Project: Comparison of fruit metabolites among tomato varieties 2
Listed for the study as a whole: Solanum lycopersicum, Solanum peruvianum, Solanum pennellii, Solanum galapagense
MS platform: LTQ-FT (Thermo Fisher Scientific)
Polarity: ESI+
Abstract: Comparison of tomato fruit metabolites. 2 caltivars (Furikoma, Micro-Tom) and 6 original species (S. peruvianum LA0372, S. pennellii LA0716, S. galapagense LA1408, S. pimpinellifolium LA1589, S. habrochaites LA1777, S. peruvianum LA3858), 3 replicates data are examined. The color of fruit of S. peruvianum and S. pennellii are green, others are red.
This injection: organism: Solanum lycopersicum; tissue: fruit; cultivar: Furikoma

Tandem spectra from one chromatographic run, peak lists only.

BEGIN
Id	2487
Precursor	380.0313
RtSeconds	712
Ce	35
mass  Relative intensity
249.163  0.032
311.953  1.000
END

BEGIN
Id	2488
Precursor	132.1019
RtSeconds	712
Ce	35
mass  Relative intensity
86.087  1.000
END

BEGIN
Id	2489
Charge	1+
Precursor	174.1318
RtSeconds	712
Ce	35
mass  Relative intensity
114.055  0.141
115.079  0.085
129.863  0.068
132.063  1.000
133.006  0.244
154.130  0.077
154.829  0.049
156.177  0.995
159.085  0.183
162.078  0.108
END

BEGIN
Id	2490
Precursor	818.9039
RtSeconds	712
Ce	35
mass  Relative intensity
665.814  0.093
680.044  0.457
687.774  0.097
736.271  0.403
736.962  0.306
777.776  0.315
778.436  0.223
786.597  1.000
787.370  0.146
801.012  0.190
END

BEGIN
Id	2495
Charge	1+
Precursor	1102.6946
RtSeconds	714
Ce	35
mass  Relative intensity
485.286  0.102
486.230  0.203
608.464  0.106
647.305  0.188
648.283  0.250
665.143  0.621
666.223  1.000
892.169  0.225
1044.476  0.248
1084.681  0.572
END

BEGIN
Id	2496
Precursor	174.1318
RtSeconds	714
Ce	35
mass  Relative intensity
118.143  0.261
132.117  0.572
133.079  0.098
139.026  0.094
142.164  0.114
146.071  0.164
153.092  0.173
156.177  1.000
156.958  0.143
159.160  0.117
END

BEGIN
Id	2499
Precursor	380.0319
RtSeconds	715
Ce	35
mass  Relative intensity
311.954  1.000
END

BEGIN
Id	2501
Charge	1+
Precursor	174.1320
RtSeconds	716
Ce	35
mass  Relative intensity
62.065  0.043
98.088  0.032
110.122  0.031
114.105  0.078
130.158  0.051
132.167  0.523
132.920  0.123
138.932  0.065
156.181  1.000
161.945  0.115
END

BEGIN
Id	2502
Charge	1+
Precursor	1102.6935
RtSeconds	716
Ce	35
mass  Relative intensity
485.230  0.162
486.386  0.140
608.266  0.087
647.250  0.155
648.431  0.199
665.293  0.613
666.352  1.000
892.552  0.077
1044.421  0.256
1084.581  0.438
END

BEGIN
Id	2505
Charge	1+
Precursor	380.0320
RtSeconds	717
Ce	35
mass  Relative intensity
311.934  1.000
END

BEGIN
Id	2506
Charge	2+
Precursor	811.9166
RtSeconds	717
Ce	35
mass  Relative intensity
667.004  0.143
680.189  0.219
680.980  0.468
723.566  0.174
736.933  0.510
737.574  1.000
788.983  0.271
794.275  0.117
1165.505  0.111
1166.489  0.171
END

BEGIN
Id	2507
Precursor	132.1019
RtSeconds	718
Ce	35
mass  Relative intensity
86.110  1.000
END

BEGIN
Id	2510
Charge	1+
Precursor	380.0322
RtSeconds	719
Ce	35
mass  Relative intensity
311.953  1.000
END

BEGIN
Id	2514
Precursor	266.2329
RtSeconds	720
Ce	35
mass  Relative intensity
165.974  0.095
174.208  0.085
202.031  0.550
220.073  0.116
222.957  0.066
238.036  1.000
239.079  0.074
248.102  0.105
248.962  0.136
257.034  0.059
END

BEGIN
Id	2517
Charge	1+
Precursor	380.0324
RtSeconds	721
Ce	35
mass  Relative intensity
311.950  1.000
END

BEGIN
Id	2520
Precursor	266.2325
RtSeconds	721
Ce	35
mass  Relative intensity
166.093  0.150
167.053  0.051
202.034  0.533
220.048  0.139
230.135  0.075
237.939  1.000
247.951  0.100
248.995  0.088
251.133  0.087
256.826  0.052
END

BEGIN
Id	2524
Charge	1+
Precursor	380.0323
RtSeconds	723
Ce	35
mass  Relative intensity
311.971  1.000
END

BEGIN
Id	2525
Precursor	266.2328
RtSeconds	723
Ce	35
mass  Relative intensity
166.083  0.097
167.080  0.068
201.996  0.347
220.101  0.359
225.105  0.087
237.925  1.000
239.020  0.073
248.194  0.187
249.173  0.174
250.981  0.098
END

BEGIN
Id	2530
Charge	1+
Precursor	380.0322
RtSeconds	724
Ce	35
mass  Relative intensity
311.939  1.000
END

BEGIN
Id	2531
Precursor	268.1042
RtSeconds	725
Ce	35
mass  Relative intensity
136.086  1.000
END

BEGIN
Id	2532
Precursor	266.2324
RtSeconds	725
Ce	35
mass  Relative intensity
145.130  0.120
166.017  0.068
167.173  0.064
195.003  0.083
201.972  0.574
220.194  0.212
236.301  0.054
237.976  1.000
248.118  0.169
249.089  0.334
END

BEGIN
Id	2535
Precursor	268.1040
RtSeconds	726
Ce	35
mass  Relative intensity
136.074  1.000
END

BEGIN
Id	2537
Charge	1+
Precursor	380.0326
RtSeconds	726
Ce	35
mass  Relative intensity
311.938  1.000
END

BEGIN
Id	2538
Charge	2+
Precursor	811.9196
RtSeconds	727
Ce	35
mass  Relative intensity
666.990  0.126
680.166  0.246
680.937  0.593
723.539  0.149
736.795  0.561
737.526  1.000
788.779  0.274
794.119  0.146
1165.549  0.149
1166.508  0.190
END

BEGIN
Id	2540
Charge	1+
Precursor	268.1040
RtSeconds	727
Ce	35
mass  Relative intensity
136.070  1.000
END

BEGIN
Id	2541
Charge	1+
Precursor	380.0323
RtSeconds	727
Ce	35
mass  Relative intensity
311.957  1.000
END

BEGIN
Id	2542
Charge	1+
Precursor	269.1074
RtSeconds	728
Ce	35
mass  Relative intensity
136.083  0.701
137.074  1.000
END

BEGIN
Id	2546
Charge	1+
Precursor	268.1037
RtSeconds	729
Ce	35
mass  Relative intensity
136.058  1.000
END

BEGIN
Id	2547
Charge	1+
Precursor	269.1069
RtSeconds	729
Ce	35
mass  Relative intensity
136.059  0.761
137.079  1.000
END

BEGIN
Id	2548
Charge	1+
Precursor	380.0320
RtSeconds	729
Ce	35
mass  Relative intensity
311.949  1.000
END
